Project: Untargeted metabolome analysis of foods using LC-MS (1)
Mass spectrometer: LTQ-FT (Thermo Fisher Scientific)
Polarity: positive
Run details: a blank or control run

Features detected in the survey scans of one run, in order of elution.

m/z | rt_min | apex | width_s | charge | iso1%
502.209 | 102.99 | 4.0e3 | 17 | - | -
624.182 | 103.02 | 3.6e3 | 36 | 1 | 35
460.352 | 103.02 | 3.5e3 | 30 | - | -
502.203 | 103.02 | 3.3e3 | 30 | - | -
440.304 | 103.02 | 2.9e3 | 77 | - | -
540.447 | 103.02 | 2.4e3 | 84 | - | -
422.297 | 103.05 | 3.8e3 | 12 | - | -
249.206 | 103.05 | 3.2e3 | 21 | - | -
610.167 | 103.08 | 5.2e3 | 71 | - | -
656.531 | 103.08 | 4.8e3 | 54 | - | -
746.464 | 103.08 | 3.6e3 | 28 | - | -
480.810 | 103.08 | 2.3e3 | 52 | - | -
394.590 | 103.11 | 5.3e3 | 26 | - | -
297.242 | 103.11 | 2.7e3 | 29 | - | -
789.142 | 103.14 | 5.5e3 | 14 | - | -
552.409 | 103.14 | 5.2e3 | 21 | - | -
424.931 | 103.14 | 3.9e3 | 18 | - | -
510.437 | 103.14 | 3.5e3 | 48 | - | -
409.201 | 103.17 | 4.4e3 | 14 | - | -
790.491 | 103.17 | 3.7e3 | 52 | 1 | 73
638.217 | 103.17 | 3.1e3 | 50 | - | -
424.951 | 103.20 | 4.8e3 | 9 | - | -
392.264 | 103.20 | 4.5e3 | 36 | - | -
1294.370 | 103.20 | 2.3e3 | 18 | - | -
645.595 | 103.23 | 2.5e3 | 52 | - | -
688.421 | 103.23 | 2.3e3 | 12 | - | -
479.848 | 103.26 | 3.5e3 | 280 | - | -
671.547 | 103.26 | 2.8e3 | 23 | - | -
938.289 | 103.26 | 2.7e3 | 30 | - | -
777.477 | 103.26 | 2.7e3 | 79 | - | -
479.315 | 103.26 | 2.4e3 | 56 | - | -
394.594 | 103.29 | 5.8e3 | 25 | - | -
774.479 | 103.29 | 3.9e3 | 23 | - | -
730.453 | 103.32 | 4.1e3 | 101 | - | -
920.690 | 103.32 | 3.9e3 | 16 | - | -
1110.375 | 103.32 | 2.5e3 | 19 | - | -
394.596 | 103.35 | 4.0e3 | 18 | - | -
198.185 | 103.35 | 3.2e3 | 27 | - | -
835.520 | 103.38 | 2.6e3 | 97 | - | -
1294.372 | 103.38 | 2.3e3 | 50 | - | -
